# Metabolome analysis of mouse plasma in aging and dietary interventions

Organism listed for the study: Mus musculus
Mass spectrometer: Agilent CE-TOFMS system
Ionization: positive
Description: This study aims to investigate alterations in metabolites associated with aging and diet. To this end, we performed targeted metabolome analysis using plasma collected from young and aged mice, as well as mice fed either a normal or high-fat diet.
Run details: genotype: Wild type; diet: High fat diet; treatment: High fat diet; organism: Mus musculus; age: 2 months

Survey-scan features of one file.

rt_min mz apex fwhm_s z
39.24 67.503 2.2e3 5 -
39.25 66.230 8.1e3 13 -
39.25 377.323 3.2e3 3 -
39.25 87.080 2.8e3 31 -
39.27 67.030 3.3e3 9 -
39.27 67.309 2.7e3 7 -
39.28 68.017 3.9e3 14 -
39.29 425.213 6.8e3 25 -
39.30 385.299 2.4e3 5 -
39.31 377.330 3.0e3 21 -
39.32 66.531 5.2e3 4 -
39.33 107.069 3.6e3 16 -
39.33 51.106 2.3e3 11 -
39.35 134.039 2.6e3 175 -
39.38 153.035 6.4e3 12 -
39.38 297.239 2.8e3 7 -
39.38 195.026 2.2e3 89 -
39.39 66.794 3.7e3 4 -
39.40 66.437 5.9e3 7 -
39.40 67.550 2.3e3 10 -
39.41 68.021 3.9e3 3 -
39.42 66.842 3.6e3 5 -
39.43 67.233 2.9e3 5 -
39.44 107.073 3.6e3 50 -
39.44 161.059 2.5e3 4 -
39.44 74.136 2.2e3 4 -
39.45 66.456 5.4e3 8 -
39.45 267.228 2.7e3 47 -
39.47 64.019 3.0e3 6 -
39.48 66.860 3.7e3 7 -
39.48 66.983 3.1e3 5 -
39.49 65.986 9.4e3 7 -
39.49 297.245 2.7e3 16 -
39.50 68.996 5.6e3 17 -
39.51 66.409 6.0e3 5 -
39.51 182.033 3.4e3 41 -
39.52 66.606 4.6e3 5 -
39.53 165.058 6.0e3 5 -
39.57 116.996 5.0e3 11 -
39.57 251.074 2.9e3 59 -
39.58 129.029 5.5e3 7 -
39.58 66.757 3.9e3 4 -
39.59 66.709 4.1e3 5 -
39.59 297.239 2.9e3 9 -
39.60 425.213 6.8e3 46 -
39.60 165.014 2.7e3 8 -
39.60 297.245 2.6e3 6 -
39.60 164.985 2.3e3 8 -
39.63 66.427 5.7e3 5 -
39.63 67.167 3.2e3 6 -
39.63 51.106 2.2e3 15 -
39.65 83.149 2.6e3 9 -
39.67 93.020 7.1e3 29 -
39.67 66.917 3.4e3 6 -
39.67 68.072 3.0e3 7 -
39.68 162.996 4.5e3 65 -
39.68 68.019 4.0e3 13 -
39.68 152.047 2.8e3 110 -
39.68 161.055 2.3e3 8 -
39.69 66.851 3.6e3 6 -
39.71 68.015 3.8e3 4 -
39.71 67.181 3.4e3 5 -
39.71 67.512 2.2e3 5 -
39.72 68.998 5.9e3 21 -
39.73 66.230 8.3e3 9 -
39.73 64.951 2.2e3 6 -
39.74 182.038 2.7e3 5 -
39.75 66.253 8.0e3 9 -
39.75 66.371 6.4e3 5 -
39.75 129.029 5.1e3 4 -
39.77 66.281 7.6e3 9 -
39.78 84.959 2.3e3 7 -
39.79 197.224 2.3e3 10 -
39.80 130.051 5.7e3 16 -
39.80 182.033 3.1e3 5 -
39.81 66.399 6.1e3 5 -
39.81 67.380 2.5e3 9 -
39.82 68.018 4.1e3 5 -
39.82 152.040 3.3e3 10 -
39.82 84.077 2.3e3 85 -
39.83 267.229 2.5e3 13 -
39.84 93.024 6.0e3 3 -
39.84 67.026 3.2e3 9 -
39.84 297.246 2.9e3 13 -
39.84 161.059 2.3e3 15 -
39.85 68.023 4.1e3 9 -
39.89 153.031 7.2e3 67 -
39.89 135.027 3.1e3 14 -
39.90 93.020 6.1e3 4 -
39.90 69.000 5.1e3 10 -
39.90 66.978 3.2e3 5 -
39.90 385.291 2.8e3 97 -
39.90 67.541 2.2e3 9 -
39.91 66.024 8.7e3 6 -
39.91 66.230 8.5e3 8 -
39.91 165.015 2.2e3 21 -
39.92 197.229 2.2e3 16 -
39.95 457.353 3.2e3 157 -
39.95 83.149 2.7e3 14 -
39.95 101.010 2.2e3 59 -
